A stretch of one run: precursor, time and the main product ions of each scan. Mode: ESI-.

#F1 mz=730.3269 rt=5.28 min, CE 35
100.9336 283
115.9210 132
158.9756 214
170.9774 118
175.8254 111
310.6642 116
351.7946 138
396.7979 130
462.2881 819
552.3386 999
594.3849 509
684.4358 964
696.6234 159
701.3621 127

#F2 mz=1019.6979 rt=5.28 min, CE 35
99.8572 492
109.8493 517
161.8690 718
164.1665 740
450.3718 898
459.1074 926
479.7311 899
495.4159 877
511.3063 917
576.6550 999
621.0833 822
673.2562 999

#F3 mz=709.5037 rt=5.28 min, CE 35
112.9856 124
168.0431 266
415.9558 103
485.0039 103
603.4119 100
659.5154 999

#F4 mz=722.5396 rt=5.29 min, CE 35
97.0333 79
168.0428 104
250.8224 79
339.0921 65
396.2520 69
431.9545 75
529.0425 68
660.5162 140
661.5204 89
662.5251 999

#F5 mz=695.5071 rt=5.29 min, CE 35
122.9454 930
179.2269 999
199.0561 964
212.9324 925
258.0848 964
315.0515 995
315.8192 975
545.3304 941

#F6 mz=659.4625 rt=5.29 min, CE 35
85.9205 42
87.9006 45
132.8920 48
375.2379 71
376.2399 65
378.0632 57
396.4305 51
411.3138 58
463.2861 118
480.2946 253
481.2975 999
613.3940 626

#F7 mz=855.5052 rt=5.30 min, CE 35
112.9849 999
115.1516 81
126.0827 89
142.1341 94
180.9719 266
251.7451 119
266.1934 128
332.8915 163
422.2950 149
455.5156 123
538.7901 141
570.2762 145
659.5089 454
781.5720 133

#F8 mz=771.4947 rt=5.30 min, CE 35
92.9741 137
94.0477 152
96.9593 999
96.9623 178
122.0435 171
131.1369 207
162.0837 197
220.2524 274
276.9308 263
292.3156 309
313.0291 263
370.2743 283
514.3625 290

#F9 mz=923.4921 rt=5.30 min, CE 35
105.8679 198
111.9996 219
112.9849 999
114.9758 200
116.0880 196
116.1152 237
126.0114 231
172.1606 254
218.9467 342
248.9585 518
341.8109 310
387.2316 312
487.9957 365

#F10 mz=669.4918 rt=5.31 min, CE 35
234.8756 429
250.7323 407
255.2316 999
336.2584 492
511.4731 488
529.6389 426

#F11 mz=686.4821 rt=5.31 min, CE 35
96.0126 296
150.0780 263
248.1909 349
508.3248 999
640.4239 580

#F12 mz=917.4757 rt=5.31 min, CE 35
98.8907 221
101.8836 218
171.8397 317
174.9551 999
189.1307 332
240.1922 393
246.8039 349
247.7467 359
285.9442 384
523.5132 484
678.9180 411
871.5635 493

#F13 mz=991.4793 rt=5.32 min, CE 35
102.9079 312
112.9849 740
118.9795 309
127.9949 395
140.0071 352
172.0311 382
226.2485 495
248.9592 999
389.2513 575
390.6584 453
404.2564 485
443.0759 483
905.4338 609
915.3365 539

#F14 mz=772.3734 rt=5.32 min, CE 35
96.9594 223
100.9329 364
100.9510 95
115.9198 302
152.1011 130
157.8661 131
158.9742 452
207.0048 153
273.7254 167
299.9617 166
462.2830 581
537.5321 179
594.3806 999
595.8892 176
704.4704 217
726.4783 529

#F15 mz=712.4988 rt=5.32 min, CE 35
362.2509 825
540.6489 879
611.4566 878
620.3846 904
660.5192 999

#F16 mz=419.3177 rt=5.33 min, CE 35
81.0428 154
89.0237 999
90.9806 164
100.9604 149
119.0431 160
128.0366 137
148.9561 259
170.1494 182
193.9638 195
280.9051 163
284.9298 217
297.2280 146
357.2813 519

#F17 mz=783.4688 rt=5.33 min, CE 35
94.8866 208
98.0119 174
100.8524 195
100.9329 956
115.9199 542
134.9215 278
158.9746 999
176.8474 291
182.0671 313
253.0321 390
439.1620 324
485.4876 365
501.9163 366
513.2054 468
573.9075 338
600.0896 343
636.8483 350
761.6205 358

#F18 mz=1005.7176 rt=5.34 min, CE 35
100.0886 455
118.0501 510
151.9345 754
178.9187 713
179.1026 679
235.7543 788
279.2321 999
282.2314 714
309.2249 768
612.0961 857
686.5545 971

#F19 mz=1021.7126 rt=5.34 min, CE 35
100.8845 460
166.9155 712
174.0464 790
246.8547 857
377.4220 812
547.6516 976
559.3132 938
613.3590 843
635.6093 999
852.2658 937

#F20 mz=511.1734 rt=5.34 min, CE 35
72.0238 114
75.0123 98
85.0877 104
97.8804 123
102.9561 401
177.8211 106
228.0130 128
238.9308 111
315.0604 283
333.0714 999
383.3426 114
444.1504 104
465.1679 509

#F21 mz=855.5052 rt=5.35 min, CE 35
112.9644 150
112.9849 999
123.0249 146
151.9554 155
327.2902 183
566.1264 212
582.8632 209
623.1408 221
659.5109 554
839.3169 248

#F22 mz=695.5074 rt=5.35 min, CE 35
82.9369 298
240.9626 317
281.2465 999
293.2105 579
397.1895 266
588.2263 337

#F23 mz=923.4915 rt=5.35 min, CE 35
112.1390 397
112.9848 955
123.0976 472
144.8252 543
248.9590 999
272.2189 592
323.8338 633
508.0585 732

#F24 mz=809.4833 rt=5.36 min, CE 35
96.9062 151
100.9329 746
115.9200 671
123.0394 225
158.9744 999
253.2218 275
259.0472 294
293.2821 275
451.9512 270
655.0443 359
759.4807 249
785.1624 254

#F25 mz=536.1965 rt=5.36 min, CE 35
158.9745 300
178.0273 235
215.7550 209
225.9983 533
277.0689 289
309.7222 223
358.0945 999
400.7502 266
436.1283 240
490.1906 456

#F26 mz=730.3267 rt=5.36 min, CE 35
100.9336 310
115.9206 178
149.0841 100
158.9685 102
158.9755 356
160.8941 105
212.8726 93
333.6549 126
375.2403 130
462.2878 778
552.3380 718
594.3846 576
655.4507 131
684.4347 999

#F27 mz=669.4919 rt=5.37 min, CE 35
123.0049 184
255.2316 999
293.2105 655
612.4255 168

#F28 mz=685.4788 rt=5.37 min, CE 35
87.9491 429
112.9849 679
148.9395 386
218.8969 391
223.9254 401
373.7546 478
417.8100 464
427.9129 472
491.5453 540
507.3193 999
639.4120 615

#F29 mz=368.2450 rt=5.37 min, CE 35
103.0703 137
116.9293 144
183.0496 322
199.0447 596
219.2224 176
224.0759 871
268.0653 217
296.0971 863
313.1209 169
324.0917 999

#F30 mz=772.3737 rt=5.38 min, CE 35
93.8951 113
100.9329 585
102.8613 138
108.8545 161
115.9199 515
158.9743 568
197.9928 190
239.2790 260
245.0492 216
263.1490 213
284.2510 215
462.2839 892
594.3807 999
618.9777 231
646.9554 238
725.5644 240
726.4774 913
728.9082 273

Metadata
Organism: Homo sapiens
Instrument: Obitrap ID-X Tribrid
Study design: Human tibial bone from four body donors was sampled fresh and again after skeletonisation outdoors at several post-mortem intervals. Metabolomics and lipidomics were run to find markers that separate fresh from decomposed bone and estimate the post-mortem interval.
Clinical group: deceased body donor
Decomposition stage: Fresh
Method: HILIC, negative ESI, metabolomics
Time: 2-10 days (fresh, pre-placement)
Material: tibial bone
Study: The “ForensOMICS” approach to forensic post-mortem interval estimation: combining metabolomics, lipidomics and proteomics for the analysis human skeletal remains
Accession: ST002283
